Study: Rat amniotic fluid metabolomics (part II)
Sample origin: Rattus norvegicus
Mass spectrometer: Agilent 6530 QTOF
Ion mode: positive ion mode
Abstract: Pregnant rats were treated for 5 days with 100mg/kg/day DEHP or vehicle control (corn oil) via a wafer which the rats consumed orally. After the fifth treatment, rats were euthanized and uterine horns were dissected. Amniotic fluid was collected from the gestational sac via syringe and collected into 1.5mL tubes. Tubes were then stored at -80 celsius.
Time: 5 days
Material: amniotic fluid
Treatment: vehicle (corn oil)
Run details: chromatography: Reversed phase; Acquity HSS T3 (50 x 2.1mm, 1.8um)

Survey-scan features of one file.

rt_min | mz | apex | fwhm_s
22.16 | 398.224 | 2.6e3 | 5
22.16 | 189.620 | 2.3e3 | 6
22.16 | 340.225 | 2.1e3 | 5
22.17 | 144.981 | 3.9e3 | 3
22.17 | 207.134 | 2.5e3 | 5
22.17 | 366.289 | 2.0e3 | 3
22.17 | 345.237 | 2.0e3 | 3
22.18 | 546.358 | 7.1e3 | 4
22.18 | 385.284 | 4.1e3 | 5
22.18 | 211.935 | 2.4e3 | 4
22.19 | 551.355 | 1.1e4 | 3
22.19 | 311.254 | 6.3e3 | 5
22.19 | 144.065 | 2.8e3 | 11
22.19 | 499.373 | 2.6e3 | 3
22.19 | 169.104 | 2.2e3 | 6
22.19 | 291.227 | 2.2e3 | 6
22.20 | 206.632 | 7.5e3 | 6
22.20 | 337.257 | 7.4e3 | 4
22.20 | 331.226 | 6.6e3 | 4
22.20 | 214.919 | 4.2e3 | 7
22.20 | 156.986 | 2.8e3 | 6
22.20 | 186.119 | 2.8e3 | 5
22.20 | 117.958 | 2.1e3 | 3
22.20 | 253.210 | 2.0e3 | 5
22.20 | 203.054 | 2.0e3 | 4
22.21 | 595.382 | 9.3e3 | 4
22.21 | 381.243 | 9.3e3 | 5
22.21 | 335.256 | 5.4e3 | 7
22.21 | 127.983 | 5.3e3 | 16
22.21 | 213.639 | 4.8e3 | 6
22.21 | 152.947 | 2.9e3 | 7
22.21 | 277.215 | 2.7e3 | 4
22.21 | 193.125 | 2.6e3 | 6
22.21 | 368.257 | 2.0e3 | 5
22.21 | 140.070 | 2.0e3 | 6
22.21 | 306.175 | 2.0e3 | 4
22.21 | 639.408 | 9.0e3 | 4
22.21 | 115.958 | 4.7e3 | 7
22.21 | 188.918 | 3.2e3 | 7
22.21 | 382.257 | 3.0e3 | 5
22.21 | 151.036 | 2.1e3 | 8
22.21 | 112.987 | 2.1e3 | 5
22.21 | 401.262 | 2.1e3 | 5
22.22 | 683.433 | 7.4e3 | 4
22.22 | 341.256 | 2.3e3 | 5
22.22 | 303.231 | 2.3e3 | 7
22.23 | 304.654 | 9.6e3 | 2
22.23 | 727.460 | 6.4e3 | 4
22.24 | 586.309 | 1.1e4 | 5
22.24 | 771.486 | 5.7e3 | 5
22.24 | 578.280 | 5.0e3 | 5
22.24 | 577.284 | 3.3e3 | 5
22.24 | 434.285 | 3.2e3 | 6
22.24 | 416.771 | 3.1e3 | 6
22.24 | 369.428 | 2.9e3 | 10
22.24 | 317.611 | 2.6e3 | 4
22.24 | 441.774 | 2.0e3 | 3
22.25 | 557.290 | 9.0e3 | 4
22.25 | 296.148 | 7.4e3 | 4
22.25 | 280.172 | 5.1e3 | 4
22.25 | 799.977 | 4.8e3 | 3
22.25 | 815.504 | 4.0e3 | 4
22.25 | 610.366 | 2.3e3 | 2
22.25 | 730.408 | 2.1e3 | 2
22.25 | 434.777 | 2.0e3 | 6
22.25 | 554.285 | 1.9e3 | 4
22.26 | 771.965 | 1.1e4 | 3
22.26 | 796.972 | 1.1e4 | 3
22.26 | 598.267 | 9.3e3 | 4
22.26 | 535.295 | 8.8e3 | 4
22.26 | 522.796 | 6.8e3 | 3
22.26 | 523.801 | 6.1e3 | 3
22.26 | 543.278 | 5.6e3 | 2
22.26 | 791.956 | 5.6e3 | 3
22.26 | 296.632 | 5.3e3 | 4
22.26 | 275.134 | 5.0e3 | 4
22.26 | 591.265 | 4.7e3 | 4
22.26 | 686.746 | 4.4e3 | 2
22.26 | 517.811 | 4.2e3 | 3
22.26 | 243.184 | 4.2e3 | 3
22.26 | 259.659 | 4.1e3 | 2
22.26 | 417.774 | 4.1e3 | 5
22.26 | 295.645 | 4.1e3 | 4
22.26 | 770.961 | 4.0e3 | 2
22.26 | 531.799 | 3.4e3 | 4
22.26 | 859.538 | 3.3e3 | 4
22.26 | 478.323 | 3.1e3 | 4
22.26 | 800.958 | 3.0e3 | 2
22.26 | 783.458 | 2.4e3 | 2
22.26 | 830.964 | 2.1e3 | 2
22.26 | 368.425 | 9.8e3 | 8
22.26 | 775.984 | 8.6e3 | 3
22.26 | 741.956 | 6.6e3 | 3
22.26 | 530.314 | 4.1e3 | 5
22.26 | 989.619 | 4.1e3 | 2
22.26 | 778.984 | 4.1e3 | 3
22.26 | 971.605 | 4.0e3 | 2
22.26 | 526.954 | 3.7e3 | 3
22.26 | 987.571 | 3.5e3 | 3
22.26 | 403.764 | 2.8e3 | 3
22.26 | 752.946 | 2.5e3 | 2
22.26 | 583.297 | 2.1e3 | 3
22.26 | 507.949 | 2.1e3 | 3
22.26 | 441.783 | 1.9e3 | 5
22.27 | 476.276 | 1.1e4 | 3
22.27 | 537.304 | 5.6e3 | 4
22.27 | 536.296 | 5.2e3 | 4
22.27 | 539.311 | 4.3e3 | 5
22.27 | 550.298 | 3.8e3 | 6
22.27 | 787.984 | 3.5e3 | 2
22.27 | 441.286 | 3.4e3 | 6
22.27 | 277.209 | 3.4e3 | 6
22.27 | 463.284 | 2.5e3 | 6
22.27 | 530.640 | 2.2e3 | 3
22.28 | 540.822 | 8.4e3 | 3
22.28 | 433.784 | 6.4e3 | 6
22.28 | 551.323 | 4.6e3 | 3
22.28 | 440.791 | 4.2e3 | 6
22.28 | 538.300 | 4.1e3 | 4
22.28 | 289.643 | 3.4e3 | 4
22.28 | 542.312 | 3.2e3 | 5
22.28 | 318.612 | 3.1e3 | 6
22.28 | 281.658 | 2.7e3 | 4
22.28 | 485.293 | 2.4e3 | 3
22.28 | 240.101 | 2.1e3 | 5
22.29 | 480.311 | 8.9e3 | 3
22.29 | 502.302 | 4.2e3 | 3
22.29 | 566.317 | 3.6e3 | 5
22.30 | 504.310 | 7.7e3 | 3
22.30 | 381.246 | 4.9e3 | 6
22.30 | 334.629 | 2.2e3 | 4
22.30 | 331.227 | 2.2e3 | 3
22.31 | 299.258 | 6.3e3 | 5
22.31 | 271.633 | 5.7e3 | 4
22.31 | 293.657 | 4.1e3 | 7
22.31 | 142.031 | 2.3e3 | 4
22.31 | 300.640 | 2.2e3 | 8
22.31 | 291.163 | 2.2e3 | 2
22.31 | 335.256 | 1.2e4 | 5
22.31 | 351.253 | 1.1e4 | 5
22.31 | 505.303 | 8.3e3 | 3
22.31 | 144.978 | 4.9e3 | 34
22.31 | 317.244 | 2.2e3 | 4
22.31 | 112.987 | 2.0e3 | 5
22.32 | 337.264 | 7.8e3 | 5
22.32 | 336.324 | 6.7e3 | 4
22.32 | 411.287 | 5.5e3 | 3
22.32 | 365.266 | 4.0e3 | 3
22.33 | 394.275 | 5.1e3 | 3
22.33 | 139.986 | 3.6e3 | 9
22.33 | 414.429 | 3.4e3 | 3
22.33 | 408.338 | 3.1e3 | 6
22.33 | 313.641 | 2.7e3 | 2
22.33 | 152.947 | 2.4e3 | 5
22.33 | 401.261 | 2.0e3 | 5
22.33 | 338.263 | 1.9e3 | 4
22.34 | 592.338 | 1.1e4 | 4
22.34 | 323.252 | 7.9e3 | 6
22.34 | 259.205 | 5.2e3 | 3
22.34 | 214.917 | 3.9e3 | 5
22.34 | 147.954 | 3.9e3 | 6
22.34 | 269.243 | 3.2e3 | 6
22.34 | 368.265 | 2.0e3 | 4
22.35 | 307.242 | 5.4e3 | 5
22.35 | 550.293 | 5.3e3 | 2
22.35 | 758.579 | 4.8e3 | 5
22.35 | 656.545 | 3.4e3 | 4
22.35 | 305.021 | 1.9e3 | 11
22.36 | 352.321 | 8.9e3 | 3
22.36 | 144.065 | 3.0e3 | 9
22.36 | 379.225 | 2.9e3 | 7
22.36 | 409.263 | 2.2e3 | 3
22.36 | 301.642 | 5.9e3 | 3
22.36 | 630.313 | 4.0e3 | 4
22.36 | 302.639 | 3.3e3 | 4
22.36 | 535.319 | 2.2e3 | 5
22.36 | 334.633 | 2.1e3 | 4
22.36 | 636.325 | 1.9e3 | 7
22.37 | 282.653 | 7.9e3 | 4
22.37 | 562.315 | 6.0e3 | 3
22.37 | 564.318 | 3.7e3 | 3
22.37 | 572.361 | 3.6e3 | 3
22.37 | 566.324 | 3.6e3 | 4
22.37 | 814.502 | 3.4e3 | 2
22.37 | 331.619 | 3.1e3 | 3
22.37 | 626.287 | 2.9e3 | 4
22.37 | 528.818 | 2.7e3 | 4
22.37 | 533.337 | 2.5e3 | 5
22.37 | 381.870 | 2.2e3 | 3
22.37 | 565.827 | 2.1e3 | 3
22.37 | 581.298 | 2.0e3 | 3
22.38 | 288.641 | 1.2e4 | 4
22.38 | 612.325 | 1.2e4 | 4
22.38 | 802.000 | 1.1e4 | 2
22.38 | 560.311 | 1.1e4 | 3
22.38 | 602.296 | 9.2e3 | 4
22.38 | 373.871 | 8.3e3 | 3
22.38 | 504.312 | 7.6e3 | 4
22.38 | 530.323 | 6.7e3 | 3
22.38 | 805.005 | 5.3e3 | 2
